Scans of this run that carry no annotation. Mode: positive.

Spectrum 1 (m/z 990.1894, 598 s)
[990.1878,999]|[988.6838,32]|[987.6839,53]|[986.6642,41]|[852.6215,49]|[851.6809,47]|[851.6185,72]|[851.5570,38]|[850.6646,73]|[850.6000,54]|[849.6617,53]|[849.5932,56]|[848.6147,35]|[685.4363,63]|[685.3986,34]|[563.3724,42]|[352.9011,51]|[323.2037,33]|[233.1637,37]|[226.9484,117]|[216.9150,68]|[117.0842,35]

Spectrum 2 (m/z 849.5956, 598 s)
[849.5939,999]|[847.5824,610]|[846.6242,36]|[846.5437,31]|[830.7321,26]|[819.5811,28]|[818.5775,57]|[817.5656,122]|[816.5434,44]|[815.5444,39]|[790.5999,27]|[775.5551,40]|[774.5432,29]|[773.5560,52]|[640.5186,25]|[639.5040,27]|[425.2241,31]|[274.0751,35]|[257.0772,40]|[243.0567,53]|[242.0521,30]|[216.9136,26]

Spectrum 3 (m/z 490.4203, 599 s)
[223.1492,137]|[222.1448,999]|[205.1191,62]|[204.1253,66]|[194.1494,190]|[192.1357,111]|[180.1380,54]|[180.1025,47]|[178.1087,43]|[177.1219,56]|[171.1067,39]|[165.0900,41]|[158.9638,41]|[152.0646,78]|[138.0478,53]|[135.1158,40]|[126.0515,127]|[124.0687,76]|[123.1114,110]|[121.0973,64]|[121.0819,42]|[112.0706,46]

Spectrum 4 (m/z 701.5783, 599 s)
[701.5771,999]|[699.6458,11]|[699.5400,109]|[699.4746,25]|[698.6505,21]|[698.5657,22]|[698.5213,24]|[697.6324,16]|[681.6228,29]|[680.6158,20]|[680.5706,12]|[641.5117,16]|[634.5785,12]|[568.4641,16]|[567.4602,21]|[447.3351,11]|[283.2016,15]|[226.9468,117]|[216.1467,16]|[201.1292,12]|[184.0737,14]|[158.9565,26]

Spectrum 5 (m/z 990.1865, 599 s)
[990.1955,999]|[988.5855,24]|[987.7596,27]|[969.6849,20]|[921.6051,20]|[853.5792,45]|[852.6500,19]|[851.6843,45]|[851.5779,38]|[851.5333,27]|[850.6684,76]|[850.6025,50]|[849.6776,59]|[849.5835,41]|[848.6591,20]|[822.6436,35]|[795.5503,44]|[563.3812,28]|[226.9480,47]|[218.9234,24]|[216.9236,46]|[215.1399,24]

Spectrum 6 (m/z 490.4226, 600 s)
[223.1509,182]|[222.1449,999]|[205.1180,34]|[204.1329,131]|[195.1506,37]|[194.1497,231]|[192.1315,53]|[187.1116,35]|[180.1024,36]|[176.1411,48]|[159.1145,51]|[153.1243,57]|[153.0704,42]|[152.0660,43]|[150.0900,36]|[138.0896,37]|[138.0501,72]|[137.0889,54]|[126.0496,153]|[124.0728,86]|[123.1108,89]|[121.0959,70]

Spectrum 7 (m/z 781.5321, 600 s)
[781.5391,499]|[779.6371,57]|[779.5793,72]|[779.5297,68]|[778.5928,68]|[752.4939,43]|[751.5327,126]|[751.4992,74]|[751.4402,68]|[750.5116,551]|[750.3596,65]|[749.5093,999]|[642.4766,40]|[641.5201,50]|[551.3240,43]|[283.2514,39]|[273.0726,68]|[226.9555,43]|[220.0469,45]|[216.9225,37]|[175.1475,38]|[146.9784,37]

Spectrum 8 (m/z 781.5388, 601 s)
[781.5336,266]|[779.5757,35]|[778.6668,35]|[778.6207,33]|[752.5336,28]|[751.5228,155]|[751.4421,34]|[750.5164,597]|[750.2334,28]|[749.5109,999]|[749.3235,38]|[723.5170,31]|[717.4800,32]|[659.5396,30]|[642.5452,30]|[641.5363,31]|[599.4846,29]|[353.1460,30]|[282.2679,28]|[258.0413,46]|[226.9515,31]|[203.0737,32]

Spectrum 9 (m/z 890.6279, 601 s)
[888.6442,32]|[887.7219,22]|[887.6092,26]|[886.5948,36]|[844.6248,37]|[826.6602,23]|[825.6722,25]|[825.6201,35]|[824.6432,123]|[824.5729,50]|[824.4979,22]|[823.6432,461]|[823.4862,37]|[822.6402,999]|[822.5121,80]|[822.3846,19]|[821.5773,18]|[235.0980,17]|[227.1418,18]|[226.9486,37]|[216.9237,26]|[105.0679,19]

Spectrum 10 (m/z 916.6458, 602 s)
[916.6437,121]|[914.6649,277]|[914.5050,50]|[914.3606,40]|[913.6240,487]|[913.5063,53]|[912.6038,70]|[882.6199,61]|[870.6429,52]|[851.6974,45]|[851.5966,86]|[850.6500,245]|[850.5082,55]|[849.6621,850]|[849.4834,69]|[849.3994,44]|[848.6558,999]|[848.5304,89]|[641.5257,81]|[295.0909,60]|[226.9464,94]|[158.9573,44]

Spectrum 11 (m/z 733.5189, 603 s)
[733.5167,999]|[731.5654,230]|[730.5594,25]|[669.5628,27]|[667.5601,24]|[666.5933,11]|[354.1670,11]|[324.1329,18]|[309.1052,12]|[281.1177,10]|[257.0698,29]|[256.0688,23]|[243.0591,49]|[242.0539,99]|[241.0453,12]|[241.0187,12]|[226.9458,19]|[206.1198,12]|[205.0464,45]|[204.0354,19]|[176.1142,12]|[118.0785,11]

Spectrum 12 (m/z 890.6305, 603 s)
[888.6240,24]|[887.6376,17]|[887.5778,19]|[886.7416,17]|[863.6438,21]|[844.6396,20]|[844.5781,25]|[825.6582,37]|[824.6465,113]|[824.5581,30]|[823.6479,429]|[823.4424,31]|[822.6422,999]|[821.5712,18]|[565.3817,17]|[406.3319,16]|[313.1857,17]|[229.1315,16]|[226.9422,25]|[187.1526,21]|[158.9635,19]|[95.0767,17]

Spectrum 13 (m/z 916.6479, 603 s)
[916.6481,108]|[914.6439,219]|[914.5979,207]|[913.6214,432]|[913.4956,51]|[881.6112,43]|[881.5731,46]|[870.6367,40]|[851.6268,91]|[851.5627,55]|[850.6708,117]|[850.6226,147]|[850.5897,112]|[849.6703,411]|[849.6323,426]|[849.4977,115]|[848.6561,999]|[817.5736,37]|[642.5223,47]|[295.0727,48]|[226.9461,56]|[158.9636,42]

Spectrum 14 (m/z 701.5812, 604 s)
[701.5815,999]|[699.5584,26]|[699.4543,14]|[698.5445,8]|[681.6232,7]|[680.6091,16]|[680.5460,7]|[669.5537,7]|[649.6144,10]|[635.5724,12]|[635.5281,7]|[634.5615,17]|[632.5433,5]|[569.4550,6]|[568.4772,30]|[567.4737,95]|[276.1922,6]|[226.9440,24]|[184.0688,7]|[158.9583,7]|[151.0733,7]

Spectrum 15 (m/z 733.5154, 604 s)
[733.5150,999]|[731.5576,69]|[667.5414,11]|[567.4641,5]|[460.2582,8]|[361.1696,6]|[325.1350,6]|[324.1289,8]|[284.0955,5]|[269.0699,6]|[258.0854,9]|[257.0752,29]|[256.0698,30]|[244.0638,8]|[243.0610,54]|[242.0541,74]|[241.0420,19]|[228.0414,6]|[205.0452,15]|[204.0313,8]|[191.0230,7]

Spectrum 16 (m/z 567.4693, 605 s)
[567.4681,999]|[550.5450,24]|[453.2513,26]|[363.0633,25]|[329.3234,39]|[328.3248,48]|[312.3338,40]|[311.2740,32]|[310.3068,31]|[301.2834,26]|[300.2923,59]|[300.2533,44]|[284.2839,47]|[283.2877,43]|[282.2763,84]|[265.2686,44]|[264.2614,115]|[252.2700,49]|[227.9521,24]|[226.9508,118]|[158.9634,144]|[135.1116,24]

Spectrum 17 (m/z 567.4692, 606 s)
[567.4684,999]|[564.6175,28]|[328.3155,21]|[312.3222,42]|[312.2999,25]|[310.3118,31]|[302.2811,26]|[301.2665,20]|[300.2839,77]|[292.2180,21]|[284.2937,59]|[282.2826,141]|[282.2379,44]|[270.2615,26]|[266.2808,27]|[265.2314,23]|[264.2641,155]|[252.2622,31]|[226.9475,258]|[162.1178,31]|[162.0480,22]|[158.9577,132]

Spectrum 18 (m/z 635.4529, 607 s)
[633.5252,68]|[633.4254,42]|[633.3831,34]|[633.1522,36]|[632.5615,70]|[632.4935,68]|[572.5275,64]|[569.4705,115]|[569.4213,70]|[568.4739,434]|[568.3939,78]|[567.4677,999]|[567.3950,142]|[567.3448,71]|[567.3031,58]|[283.2534,59]|[226.9484,239]|[226.9075,33]|[201.1612,35]|[193.1126,45]|[163.1173,34]|[158.9621,192]

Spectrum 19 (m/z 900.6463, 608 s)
[898.6202,400]|[898.5685,214]|[898.4611,35]|[897.7358,34]|[897.5993,319]|[897.4543,31]|[896.6265,41]|[865.5565,34]|[855.6468,32]|[854.5791,53]|[835.6355,36]|[834.6660,195]|[834.5434,41]|[833.6658,649]|[832.6622,999]|[832.4389,61]|[765.5318,36]|[568.4808,34]|[567.4440,38]|[422.2304,32]|[226.9597,52]|[216.9168,45]

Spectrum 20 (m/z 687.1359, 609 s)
[687.1375,701]|[685.6308,14]|[685.5569,178]|[685.4367,999]|[685.2822,25]|[684.5606,36]|[684.5104,42]|[684.4431,19]|[683.5384,36]|[683.4996,25]|[670.4893,17]|[668.1429,14]|[667.7856,30]|[667.4432,26]|[642.5251,26]|[641.5269,67]|[641.4819,16]|[616.5462,14]|[496.3282,22]|[447.2846,15]|[410.2743,22]|[389.2500,17]

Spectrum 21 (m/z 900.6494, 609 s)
[900.6561,39]|[898.6114,144]|[897.7587,20]|[897.6042,154]|[866.6127,32]|[865.6107,33]|[865.5259,20]|[855.6052,18]|[854.6433,28]|[854.5991,27]|[835.6521,18]|[834.6671,115]|[833.6671,472]|[833.5201,30]|[833.4468,37]|[832.6619,999]|[832.4630,32]|[766.5425,37]|[765.5394,52]|[765.4527,29]|[567.4822,18]|[226.9525,27]

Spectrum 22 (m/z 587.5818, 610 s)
[587.5883,999]|[585.5510,36]|[573.4652,20]|[521.1984,22]|[501.4075,20]|[453.2582,20]|[253.8631,23]|[216.9141,28]|[181.0331,24]

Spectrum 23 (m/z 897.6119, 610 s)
[897.6019,346]|[895.6335,107]|[895.5676,66]|[895.4554,28]|[894.6517,48]|[894.6077,35]|[866.5944,31]|[865.6085,51]|[865.5623,54]|[863.6034,26]|[854.5822,21]|[834.6451,31]|[833.6665,296]|[833.5345,29]|[832.6658,999]|[789.5804,25]|[765.5445,42]|[765.4530,32]|[567.4637,30]|[281.0654,45]|[250.0382,24]|[249.0389,26]

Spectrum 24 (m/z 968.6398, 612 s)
[968.6417,36]|[966.7185,36]|[966.6368,47]|[965.6987,53]|[965.6631,44]|[964.6559,26]|[897.6458,44]|[834.6727,218]|[833.6721,521]|[833.5031,64]|[832.6630,999]|[832.4609,64]|[832.4124,33]|[766.5461,40]|[765.5565,58]|[765.5077,36]|[289.0888,30]|[227.9541,29]|[226.9499,175]|[218.9306,28]|[158.9608,111]|[124.0883,25]

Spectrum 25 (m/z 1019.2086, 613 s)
[1019.2227,999]|[1017.6679,107]|[1016.7307,70]|[1016.6710,56]|[1014.8117,54]|[974.6117,64]|[952.6331,60]|[950.5989,56]|[883.6481,64]|[881.6399,65]|[833.7028,64]|[832.6598,119]|[824.6458,69]|[823.6506,100]|[822.6523,115]|[806.6262,49]|[678.3701,56]|[563.3814,75]|[448.9210,51]|[244.1694,61]|[226.9501,195]|[115.0750,51]

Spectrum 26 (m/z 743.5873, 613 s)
[743.5956,999]|[741.5782,98]|[740.5956,57]|[727.5659,25]|[726.5327,17]|[725.5507,18]|[686.5752,17]|[677.5699,20]|[673.5481,20]|[396.2881,19]|[312.2661,18]|[251.1293,18]|[221.0766,23]|[206.1500,22]|[203.1701,29]|[200.9464,27]|[193.0810,24]|[183.0580,23]|[149.1216,46]|[123.0315,48]|[109.0813,18]|[95.0761,34]

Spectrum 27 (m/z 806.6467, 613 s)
[806.6459,999]|[804.7121,27]|[804.6390,24]|[804.5656,37]|[804.5176,25]|[803.6066,49]|[792.6633,33]|[778.6526,29]|[671.5610,29]|[670.5664,73]|[670.5137,37]|[669.5476,122]|[630.6168,54]|[505.3289,27]|[282.2809,69]|[266.2790,25]|[265.2698,29]|[264.2628,372]|[252.2673,55]|[197.0725,38]|[184.0648,34]|[146.9814,73]

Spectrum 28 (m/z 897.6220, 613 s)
[897.6234,535]|[895.6030,179]|[895.4882,32]|[895.3954,38]|[894.6075,74]|[893.5890,28]|[865.5989,73]|[865.5394,48]|[863.5897,44]|[834.6755,89]|[833.6631,387]|[833.6003,119]|[833.5143,32]|[832.6641,999]|[832.4946,39]|[789.6094,31]|[779.5631,27]|[765.5358,41]|[567.4594,32]|[319.1132,27]|[281.0635,27]|[226.9482,45]

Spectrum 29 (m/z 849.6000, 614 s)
[849.5983,999]|[847.5869,267]|[846.6633,33]|[846.5478,19]|[820.6208,30]|[819.5926,40]|[818.6062,62]|[818.5074,25]|[817.5750,141]|[816.5761,42]|[815.5831,37]|[791.5528,21]|[789.5793,38]|[785.5338,19]|[776.5769,29]|[775.5675,40]|[773.5549,20]|[641.5310,33]|[257.0766,40]|[243.0641,72]|[232.0615,24]|[231.0592,27]

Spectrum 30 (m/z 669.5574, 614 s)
[669.5551,999]|[667.5088,429]|[667.3801,40]|[666.5937,43]|[651.5210,27]|[603.5200,32]|[602.5582,40]|[602.5183,42]|[600.3347,33]|[485.3368,32]|[363.2521,25]|[362.2498,26]|[312.2918,54]|[311.2967,168]|[303.1691,34]|[284.2665,26]|[226.9440,43]|[200.9536,84]|[158.9637,32]|[150.1355,38]|[121.0970,25]|[108.0355,36]

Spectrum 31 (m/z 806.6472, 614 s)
[806.6466,999]|[804.5229,43]|[803.5978,36]|[671.5305,24]|[670.5524,67]|[669.5572,156]|[669.4872,50]|[630.6118,34]|[614.6143,21]|[612.6037,32]|[301.1448,25]|[282.2821,71]|[265.2693,24]|[264.2695,302]|[252.2584,23]|[226.9325,22]|[197.0691,37]|[158.9563,23]|[146.9807,30]|[137.1274,25]|[135.0019,22]|[95.0809,25]

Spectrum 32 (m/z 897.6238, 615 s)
[897.6201,603]|[895.6016,183]|[895.5169,75]|[894.6022,55]|[893.5975,69]|[866.5965,55]|[865.5920,79]|[863.5343,35]|[861.5703,40]|[854.6135,37]|[834.6673,77]|[833.6710,304]|[832.6664,999]|[832.4655,58]|[385.2036,37]|[317.1376,38]|[281.0573,45]|[257.0764,57]|[250.0460,44]|[226.9463,68]|[216.9174,39]|[192.0349,40]

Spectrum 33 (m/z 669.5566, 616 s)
[669.5590,999]|[667.5247,221]|[667.4151,28]|[666.6052,38]|[666.3194,24]|[609.5354,24]|[602.5535,58]|[602.5125,48]|[602.4518,24]|[443.1836,25]|[409.3194,25]|[332.2367,24]|[312.2895,32]|[311.2929,141]|[311.2320,24]|[226.9531,68]|[176.0739,25]|[175.0363,34]|[157.1125,24]|[134.9987,28]|[134.1011,26]|[99.0761,28]

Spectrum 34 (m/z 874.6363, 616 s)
[874.6355,180]|[872.6340,79]|[871.6952,66]|[871.6059,63]|[810.6046,84]|[809.6572,76]|[808.6525,138]|[807.6566,610]|[807.4388,67]|[806.6538,999]|[806.5248,94]|[806.4816,67]|[669.5637,89]|[669.5134,106]|[254.1092,67]|[229.0861,59]|[226.9495,530]|[206.1954,60]|[165.1202,61]|[158.9612,183]|[146.9871,71]|[120.0790,73]

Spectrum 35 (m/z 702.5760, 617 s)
[700.5807,215]|[700.5341,426]|[699.5595,548]|[699.5359,508]|[698.5662,94]|[681.6147,109]|[671.5305,94]|[670.5822,95]|[636.5978,133]|[635.5883,119]|[635.5507,92]|[634.5803,407]|[634.5026,105]|[633.5380,100]|[632.5804,125]|[567.4699,256]|[447.2789,103]|[362.9283,118]|[294.9324,144]|[226.9482,999]|[184.0724,134]|[158.9658,346]

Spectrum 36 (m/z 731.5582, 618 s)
[731.5567,999]|[729.6229,125]|[729.5131,141]|[728.5936,211]|[728.5107,96]|[727.6005,125]|[727.5283,51]|[687.4474,96]|[686.7829,44]|[665.4478,40]|[663.4710,43]|[354.2437,43]|[311.2122,42]|[296.2441,37]|[286.1881,46]|[269.1845,37]|[264.2850,44]|[239.0884,37]|[229.1014,46]|[226.9505,114]|[216.9246,55]|[145.0932,63]

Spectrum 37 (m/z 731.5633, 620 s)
[731.5620,999]|[729.6097,145]|[729.5502,161]|[729.4012,54]|[728.5974,232]|[728.5367,72]|[727.5973,110]|[687.4553,33]|[687.3967,35]|[660.5392,35]|[595.4660,62]|[592.5699,41]|[352.3487,37]|[256.0613,33]|[242.0289,42]|[226.9469,114]|[217.1199,32]|[147.1112,40]|[133.0871,37]|[121.0974,32]|[109.0953,35]|[107.9639,40]

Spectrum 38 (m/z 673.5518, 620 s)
[673.5505,999]|[671.5320,195]|[671.3376,51]|[670.5683,181]|[670.5220,161]|[670.4684,67]|[642.5112,37]|[642.4531,25]|[607.4846,40]|[604.5058,23]|[602.5196,23]|[452.3409,24]|[399.2474,22]|[336.9210,28]|[333.2458,25]|[233.1475,43]|[216.9202,31]|[200.9503,92]|[160.0791,25]|[152.0712,30]|[141.0519,25]|[112.1110,31]

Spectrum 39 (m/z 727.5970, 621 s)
[727.5930,999]|[725.5842,365]|[725.4701,71]|[724.5692,132]|[723.5826,49]|[709.6033,52]|[688.3951,50]|[687.4452,59]|[686.4421,233]|[685.4284,338]|[669.5652,52]|[660.5800,74]|[660.5240,52]|[659.5299,88]|[659.4739,57]|[591.5518,64]|[590.5315,77]|[326.2060,59]|[261.2246,66]|[216.9156,56]|[149.1102,51]|[109.1023,53]

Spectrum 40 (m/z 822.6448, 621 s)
[822.6342,999]|[820.5570,166]|[820.4759,82]|[819.6005,239]|[819.4835,69]|[819.4466,48]|[818.6015,71]|[818.5562,47]|[808.6263,63]|[806.6034,71]|[696.5627,49]|[687.5737,96]|[687.5002,45]|[327.2276,47]|[299.1970,56]|[286.1534,45]|[264.1228,55]|[248.0898,194]|[234.1103,61]|[226.9485,82]|[216.9277,66]|[131.1565,45]

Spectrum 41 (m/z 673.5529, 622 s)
[673.5491,999]|[671.5370,305]|[670.5587,178]|[670.4817,36]|[604.5405,30]|[424.9222,31]|[384.3547,36]|[333.3169,34]|[226.9506,34]|[225.1089,32]|[200.9461,134]|[189.1591,33]|[165.0912,32]|[161.0981,31]|[121.0998,33]|[101.0554,37]

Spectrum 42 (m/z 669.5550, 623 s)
[669.5607,999]|[667.6216,50]|[667.5657,140]|[666.4725,42]|[604.5517,46]|[426.2887,62]|[396.3337,54]|[354.2994,43]|[312.2935,48]|[311.2909,202]|[307.9227,42]|[292.1285,39]|[226.9508,162]|[207.9926,39]|[191.0676,51]|[158.9652,60]|[137.1398,48]|[134.0150,53]|[123.1144,50]

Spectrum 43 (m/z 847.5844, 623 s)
[847.5831,999]|[845.6272,88]|[845.5501,81]|[844.6472,104]|[844.5985,132]|[843.6017,60]|[818.5871,114]|[817.5997,72]|[817.5478,105]|[816.5428,62]|[815.5615,91]|[804.5509,67]|[803.5962,96]|[777.5784,99]|[542.4868,57]|[325.1544,56]|[300.0898,55]|[257.0815,61]|[243.0600,79]|[226.9434,142]|[200.9436,70]|[197.0644,64]

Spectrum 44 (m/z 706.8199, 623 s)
[706.8212,231]|[704.5563,529]|[704.5078,212]|[703.5547,999]|[702.5493,144]|[686.8004,59]|[648.5784,63]|[641.5352,62]|[621.4211,66]|[573.2335,54]|[551.3209,51]|[447.2830,76]|[437.1744,50]|[336.9160,99]|[302.2072,64]|[296.8868,57]|[244.1650,50]|[226.9471,243]|[216.9216,83]|[158.9676,57]|[149.1203,81]|[117.0849,66]

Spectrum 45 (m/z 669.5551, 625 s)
[669.5524,999]|[667.6537,46]|[667.6149,66]|[667.5271,183]|[667.3941,47]|[666.5471,57]|[666.4614,43]|[604.5458,71]|[485.3547,45]|[426.2970,62]|[312.2949,106]|[311.2912,290]|[301.2043,54]|[284.2446,46]|[226.9511,174]|[224.1589,51]|[216.9286,51]|[202.9100,49]|[200.9358,81]|[191.0955,59]|[164.1057,46]|[121.0967,45]

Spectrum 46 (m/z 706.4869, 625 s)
[706.4843,999]|[704.5574,109]|[704.4259,15]|[703.5535,207]|[702.5592,84]|[687.4772,20]|[687.1304,24]|[686.7704,18]|[635.5259,13]|[573.2399,18]|[554.3816,12]|[525.8451,14]|[438.2872,13]|[430.9091,15]|[371.2246,13]|[351.2242,14]|[336.9236,12]|[226.9520,59]|[215.1475,18]|[184.0771,14]|[158.9558,12]|[157.1233,14]

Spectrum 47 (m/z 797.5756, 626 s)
[797.5688,902]|[795.5930,999]|[795.4714,124]|[794.6686,47]|[794.5465,96]|[780.6254,55]|[778.5905,54]|[766.5509,87]|[765.5449,80]|[763.5172,43]|[734.5226,53]|[733.5334,48]|[733.4514,43]|[728.6108,115]|[727.6050,66]|[669.5514,38]|[264.2682,48]|[246.0892,40]|[226.9451,77]|[220.0852,39]|[194.0791,282]|[182.0813,81]

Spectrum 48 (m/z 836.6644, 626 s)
[836.6611,999]|[834.6799,362]|[834.6211,229]|[833.6566,181]|[833.5290,24]|[832.6600,110]|[822.5961,22]|[820.6447,22]|[808.5928,22]|[793.6061,22]|[776.5845,26]|[653.6003,30]|[496.4247,29]|[495.4196,41]|[430.9072,47]|[362.9343,61]|[257.0651,25]|[226.9501,297]|[200.1182,20]|[181.1119,21]|[158.9563,86]|[140.0285,21]

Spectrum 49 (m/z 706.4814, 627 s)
[706.4803,999]|[704.5549,36]|[704.4620,14]|[704.3857,6]|[703.5549,71]|[702.5426,15]|[687.7955,6]|[687.4705,9]|[687.1507,7]|[686.8073,8]|[467.8093,7]|[438.2861,9]|[409.2708,8]|[389.2566,8]|[362.9164,8]|[331.2153,6]|[321.2098,6]|[294.9381,7]|[273.1844,7]|[226.9483,24]|[215.1353,8]|[184.0713,12]

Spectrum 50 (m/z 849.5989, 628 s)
[849.5978,999]|[847.6912,28]|[847.5776,139]|[846.7159,35]|[846.6851,27]|[846.6288,31]|[846.5935,25]|[845.6909,19]|[830.7307,20]|[821.5783,33]|[819.6043,24]|[818.5758,34]|[817.5789,50]|[817.5317,24]|[816.5649,34]|[815.5523,40]|[775.5776,22]|[287.0836,19]|[243.0657,32]|[226.9482,37]|[219.0168,23]|[158.9552,23]

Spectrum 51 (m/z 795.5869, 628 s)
[795.5848,999]|[793.6342,67]|[792.6007,67]|[792.5430,62]|[765.5274,112]|[763.5308,71]|[728.5804,134]|[727.5925,112]|[727.5269,42]|[721.4979,87]|[420.8824,46]|[265.0729,43]|[264.2642,51]|[226.9440,104]|[220.0983,77]|[216.9211,50]|[197.0788,52]|[194.0763,74]|[182.0802,58]|[166.0881,72]|[161.1264,45]|[135.0541,41]

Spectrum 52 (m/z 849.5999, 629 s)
[849.5983,999]|[847.5837,137]|[846.6795,22]|[846.5718,66]|[846.4930,21]|[819.5711,25]|[818.5868,31]|[817.5783,19]|[816.5529,17]|[816.4958,16]|[803.5947,17]|[791.5835,23]|[759.5779,19]|[717.4404,21]|[711.6288,17]|[313.0976,20]|[257.0699,36]|[247.0579,23]|[242.0475,30]|[226.9468,34]|[219.0253,18]|[158.9587,19]

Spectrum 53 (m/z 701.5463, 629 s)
[701.5446,999]|[699.5526,178]|[699.5144,141]|[655.5506,54]|[634.5782,61]|[563.3680,83]|[525.3197,46]|[467.8083,55]|[447.2885,98]|[447.2523,46]|[438.7934,58]|[389.2532,134]|[362.9129,50]|[361.2989,50]|[313.2066,52]|[313.1741,82]|[294.9334,60]|[233.1689,99]|[226.9505,557]|[184.0739,53]|[158.9587,146]|[117.0915,54]

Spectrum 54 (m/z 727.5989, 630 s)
[727.6003,999]|[725.5837,508]|[724.5743,399]|[724.4172,44]|[723.5683,143]|[723.4903,42]|[711.6145,48]|[710.5832,66]|[709.5920,97]|[706.8120,34]|[686.4379,152]|[685.4374,349]|[685.3342,54]|[685.2996,33]|[667.5147,32]|[660.5625,59]|[659.5366,48]|[437.1980,35]|[245.1205,33]|[226.9503,69]|[222.1185,39]|[183.1249,33]

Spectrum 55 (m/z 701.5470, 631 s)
[701.5435,999]|[699.5503,349]|[699.5069,161]|[698.6178,74]|[683.5116,106]|[679.4499,146]|[655.5398,66]|[563.3210,104]|[505.3344,96]|[496.4236,66]|[496.3210,75]|[495.3958,108]|[467.3026,121]|[447.2978,112]|[409.2682,81]|[389.2494,188]|[362.9197,63]|[294.9380,87]|[226.9497,981]|[184.0665,70]|[158.9632,392]|[117.0819,85]

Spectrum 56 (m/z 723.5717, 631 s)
[723.5745,999]|[721.5718,79]|[720.5651,36]|[689.5042,52]|[686.4231,50]|[685.4270,154]|[659.5059,28]|[590.5477,41]|[521.4235,63]|[521.2599,39]|[420.2963,31]|[339.1895,38]|[313.1770,36]|[282.1403,28]|[257.1443,30]|[245.1150,72]|[233.1241,30]|[232.1035,29]|[226.9460,46]|[216.9203,30]|[203.0993,27]|[161.0537,38]

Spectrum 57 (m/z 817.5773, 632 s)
[817.5735,999]|[815.6467,87]|[815.5732,83]|[789.5853,48]|[789.5347,32]|[775.6003,91]|[775.5287,43]|[774.5822,270]|[774.4187,34]|[773.5816,466]|[753.5842,42]|[752.5931,43]|[752.5048,49]|[751.5608,106]|[747.5992,70]|[746.5988,115]|[745.5812,231]|[283.1220,50]|[270.9571,40]|[265.2703,59]|[264.2639,97]|[226.9518,62]

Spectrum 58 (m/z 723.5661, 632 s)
[723.5728,999]|[721.5640,68]|[691.5032,24]|[689.4439,25]|[688.5601,24]|[686.4319,43]|[685.4265,147]|[658.5392,29]|[543.5006,27]|[542.4902,43]|[521.2405,44]|[257.1607,30]|[246.1142,27]|[246.0887,35]|[245.1163,43]|[245.0837,40]|[226.9388,46]|[215.0861,23]|[200.9463,28]|[184.0746,33]|[158.9647,40]|[151.0707,25]

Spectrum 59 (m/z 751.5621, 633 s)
[751.5638,999]|[749.5911,175]|[749.5566,163]|[748.6797,49]|[748.6130,111]|[748.5686,83]|[747.6093,62]|[747.5654,48]|[734.6694,42]|[710.3760,64]|[710.3333,45]|[709.5869,60]|[709.3875,167]|[686.6274,42]|[685.5767,55]|[684.5488,41]|[683.5683,45]|[617.5281,119]|[616.5735,254]|[271.9888,53]|[226.9502,78]|[216.9256,105]

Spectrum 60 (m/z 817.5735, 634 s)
[817.5730,999]|[815.6397,18]|[815.6021,18]|[814.5888,18]|[789.5812,16]|[776.5823,25]|[775.5868,106]|[775.5197,34]|[774.5873,288]|[773.5825,538]|[751.5779,19]|[747.5980,32]|[746.5894,87]|[745.5883,188]|[283.1269,24]|[282.2770,13]|[270.9804,21]|[264.2587,23]|[226.9503,32]|[219.0235,14]|[207.0194,20]|[158.9593,14]

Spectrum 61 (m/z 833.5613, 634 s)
[831.5919,999]|[830.6720,321]|[830.6155,456]|[830.5018,335]|[819.6187,293]|[817.5714,371]|[805.6033,290]|[642.5245,318]|[495.4094,290]|[430.9142,427]|[361.1638,304]|[275.1504,293]|[275.1017,290]|[273.0580,346]|[257.0793,664]|[256.0676,576]|[242.0409,448]|[226.9457,928]|[221.0125,328]|[219.0900,300]|[218.9282,307]|[205.0437,392]

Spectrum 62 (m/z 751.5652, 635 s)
[751.5596,999]|[749.5739,212]|[749.3342,67]|[748.5826,119]|[747.6116,125]|[747.5335,56]|[734.5844,50]|[713.3766,59]|[712.3777,107]|[711.3772,267]|[711.2833,115]|[710.3818,289]|[710.2187,52]|[710.1144,49]|[709.5875,60]|[709.3867,618]|[617.5754,165]|[616.5607,406]|[616.4515,62]|[616.4001,55]|[341.9644,51]|[226.9520,85]

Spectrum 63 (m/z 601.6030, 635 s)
[601.6008,999]|[599.4896,14]|[377.3987,25]|[293.2548,14]|[226.9483,46]|[200.9532,55]|[191.0122,19]|[158.9548,44]

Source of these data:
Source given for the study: animalia
Acquired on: maXis
Preparation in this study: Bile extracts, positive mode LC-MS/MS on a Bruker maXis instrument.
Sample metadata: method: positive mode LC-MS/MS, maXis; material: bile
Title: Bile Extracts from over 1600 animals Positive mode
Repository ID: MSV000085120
